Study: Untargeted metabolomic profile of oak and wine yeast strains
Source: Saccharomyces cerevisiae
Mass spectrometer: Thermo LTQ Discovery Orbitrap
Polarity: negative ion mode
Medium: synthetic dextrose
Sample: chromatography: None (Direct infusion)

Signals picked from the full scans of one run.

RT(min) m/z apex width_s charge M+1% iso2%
0.02 163.915 7.6e4 2 - - -
0.04 656.495 1.9e5 5 - - -
0.05 163.920 1.2e5 3 - - -
0.06 164.135 8.2e4 2 - - -
0.06 656.748 8.1e4 7 - - -
0.08 656.310 1.9e5 3 - - -
0.08 164.046 9.1e4 10 - - -
0.08 656.642 8.8e4 3 - - -
0.09 655.652 2.4e5 2 - - -
0.09 655.733 2.3e5 3 - - -
0.09 163.972 8.3e4 4 - - -
0.09 163.969 5.5e4 5 - - -
0.10 96.960 4.4e6 2 - - -
0.10 656.103 5.1e5 2 - - -
0.10 655.806 1.3e5 2 - - -
0.11 72.923 6.1e4 4 - - -
0.11 163.996 4.7e4 5 - - -
0.11 485.916 4.5e4 3 - - -
0.11 699.722 4.5e4 4 - - -
0.11 655.382 4.4e4 3 - - -
0.12 216.909 2.7e5 9 - - -
0.12 326.574 2.1e5 5 - - -
0.12 352.833 1.4e5 5 - - -
0.12 164.084 1.3e5 2 - - -
0.12 164.068 9.7e4 8 - - -
0.12 97.960 7.0e4 7 - - -
0.12 164.112 5.6e4 5 - - -
0.13 96.960 8.6e6 4 - - -
0.13 194.928 1.7e6 6 - - -
0.13 656.268 5.1e5 2 - - -
0.13 98.956 4.1e5 7 - - -
0.13 656.440 3.1e5 3 - - -
0.13 656.338 3.1e5 4 - - -
0.13 145.062 2.7e5 12 - - -
0.13 330.851 2.6e5 4 - - -
0.13 656.698 1.5e5 3 - - -
0.13 196.923 1.5e5 6 - - -
0.13 72.952 5.9e4 8 - - -
0.13 306.076 4.2e4 10 - - -
0.13 314.877 3.5e4 3 - - -
0.14 656.595 2.8e5 4 - - -
0.14 164.127 6.3e4 4 - - -
0.14 164.116 5.9e4 4 - - -
0.14 271.228 5.0e4 8 - - -
0.14 656.967 3.9e4 3 - - -
0.14 321.139 2.7e4 5 - - -
0.14 234.878 9.7e4 8 - - -
0.14 163.985 6.9e4 4 - - -
0.14 339.232 4.1e4 4 - - -
0.14 428.818 3.1e4 4 - - -
0.15 656.569 3.2e5 6 - - -
0.15 656.006 1.7e5 3 - - -
0.15 164.057 1.1e5 2 - - -
0.15 164.096 9.9e4 2 - - -
0.15 281.248 6.9e4 8 - - -
0.15 72.936 5.8e4 8 - - -
0.15 98.965 5.2e4 6 - - -
0.15 72.949 4.9e4 4 - - -
0.15 72.956 3.1e4 7 - - -
0.16 96.960 8.1e6 4 - - -
0.16 79.958 8.9e5 7 - - -
0.16 227.202 1.9e5 7 - - -
0.16 656.720 1.2e5 2 - - -
0.16 164.103 8.4e4 4 - - -
0.16 370.803 6.9e4 6 - - -
0.16 656.850 6.0e4 6 - - -
0.16 72.936 6.0e4 7 - - -
0.16 164.132 5.9e4 5 - - -
0.16 466.773 5.9e4 7 - - -
0.16 72.943 5.1e4 7 - - -
0.16 72.941 4.7e4 7 - - -
0.16 72.953 3.7e4 4 - - -
0.16 195.739 2.7e4 5 - - -
0.17 368.807 2.9e5 7 - - -
0.17 656.521 2.8e5 3 - - -
0.17 504.729 8.0e4 5 - - -
0.17 164.120 7.5e4 5 - - -
0.17 311.169 6.5e4 8 - - -
0.17 72.960 5.1e4 3 - - -
0.17 164.163 4.8e4 4 - - -
0.17 265.148 4.2e4 5 - - -
0.17 72.928 4.2e4 8 - - -
0.18 656.137 4.4e5 4 - - -
0.18 72.903 9.0e4 5 - - -
0.18 72.929 5.4e4 7 - - -
0.18 164.031 1.1e5 3 - - -
0.18 164.039 9.0e4 4 - - -
0.18 234.883 6.4e4 9 - - -
0.18 130.088 4.7e4 5 - - -
0.18 127.051 3.5e4 4 - - -
0.18 81.953 3.5e4 6 - - -
0.18 81.652 2.8e4 3 - - -
0.19 164.026 6.4e4 7 - - -
0.20 655.626 2.1e5 2 - - -
0.20 326.614 2.1e5 3 - - -
0.20 655.410 8.2e4 3 - - -
0.20 163.886 7.5e4 2 - - -
0.20 655.451 5.1e4 4 - - -
0.20 206.937 2.6e4 4 - - -
0.21 232.883 1.7e6 8 - - -
0.21 277.023 4.3e5 4 - - -
0.21 283.264 4.2e5 5 1 19 -
0.21 96.970 3.9e5 11 - - -
0.21 194.937 3.6e5 3 - - -
0.21 255.233 2.9e5 7 1 24 -
0.21 89.025 2.7e5 14 - - -
0.21 655.813 2.7e5 4 - - -
0.21 113.025 2.6e5 17 - - -
0.21 450.902 1.8e5 6 - - -
0.21 71.014 1.4e5 12 - - -
0.21 270.839 1.3e5 6 - - -
0.21 59.014 1.2e5 12 - - -
0.21 128.036 1.1e5 12 - - -
0.21 164.008 1.0e5 6 - - -
0.21 85.030 8.9e4 5 - - -
0.21 495.042 8.7e4 11 - - -
0.21 78.959 8.7e4 11 - - -
0.21 161.046 8.3e4 12 - - -
0.21 163.971 7.8e4 5 - - -
0.21 72.880 7.2e4 2 - - -
0.21 314.979 6.8e4 6 - - -
0.21 102.056 6.6e4 10 - - -
0.21 131.083 6.0e4 16 - - -
0.21 95.014 5.1e4 12 - - -
0.21 406.763 5.1e4 6 - - -
0.21 224.948 4.7e4 6 - - -
0.21 72.890 4.6e4 2 - - -
0.21 325.184 3.6e4 4 - - -
0.21 280.985 3.4e4 8 - - -
0.21 87.339 3.2e4 26 - - -
0.21 434.929 3.1e4 4 - - -
0.22 655.737 2.4e5 5 - - -
0.22 146.046 2.2e5 10 - - -
0.22 655.703 1.8e5 4 - - -
0.22 655.523 1.2e5 3 - - -
0.22 163.946 8.5e4 3 - - -
0.22 163.963 8.4e4 14 - - -
0.22 72.867 6.6e4 5 - - -
0.22 72.857 6.5e4 8 - - -
0.22 72.868 6.2e4 9 - - -
0.22 174.089 5.5e4 9 - - -
0.22 72.882 5.5e4 8 - - -
0.22 72.850 5.0e4 5 - - -
0.22 163.940 4.5e4 6 - - -
0.22 233.883 3.2e4 5 - - -
0.22 656.249 3.2e5 6 - - -
0.22 164.072 1.2e5 4 - - -
0.22 119.035 1.1e5 11 - - -
0.22 164.036 7.0e4 3 - - -
0.22 196.465 3.1e4 6 - - -
0.23 656.293 3.9e5 3 - - -
0.23 180.922 8.0e4 6 - - -
0.23 164.022 7.8e4 13 - - -
0.23 72.917 5.6e4 3 - - -
0.23 293.179 4.2e4 9 - - -
0.23 164.083 3.6e4 3 - - -
0.24 163.997 1.0e5 9 - - -
0.24 225.062 8.4e4 8 - - -
0.24 325.125 6.7e4 5 - - -
0.24 215.033 6.4e4 7 - - -
0.24 308.795 3.7e4 5 - - -
0.25 277.033 1.8e5 6 - - -
0.25 359.119 1.6e5 6 - - -
0.25 655.487 1.2e5 4 - - -
0.25 164.013 9.6e4 9 - - -
0.25 656.581 5.5e4 5 - - -
0.25 132.030 4.6e4 6 - - -
0.25 87.009 3.6e4 11 - - -
0.26 655.927 4.5e5 2 - - -
0.26 655.639 2.1e5 6 - - -
0.26 128.960 1.4e5 10 - - -
0.26 398.941 1.1e5 6 - - -
0.26 218.877 7.4e4 8 - - -
0.26 142.975 6.4e4 14 - - -
0.26 195.732 5.8e4 11 - - -
0.26 72.875 5.8e4 8 - - -
0.26 179.056 3.7e5 10 - - -
0.26 655.835 3.2e5 2 2 96 -
0.26 101.025 3.0e5 16 - - -
0.26 163.936 1.2e5 4 - - -
0.26 180.931 1.1e5 5 - - -
0.26 163.942 9.7e4 2 - - -
0.26 72.860 8.0e4 5 - - -
0.26 143.035 7.6e4 9 - - -
0.26 134.916 5.6e4 7 - - -
0.26 72.869 5.0e4 12 - - -
0.26 163.904 3.6e4 3 - - -
0.27 656.485 1.1e5 2 - - -
0.27 302.838 5.5e4 4 - - -
0.27 164.109 5.1e4 7 - - -
0.27 154.975 2.6e4 6 - - -
0.28 655.594 2.3e5 3 - - -
0.28 326.596 1.9e5 3 - - -
0.28 655.506 1.4e5 9 - - -
0.28 655.430 1.2e5 5 - - -
0.28 72.853 7.3e4 4 - - -
0.28 72.863 6.7e4 12 - - -
0.28 72.838 4.7e4 4 - - -
0.29 163.927 6.2e4 8 - - -
0.29 163.895 5.9e4 5 - - -
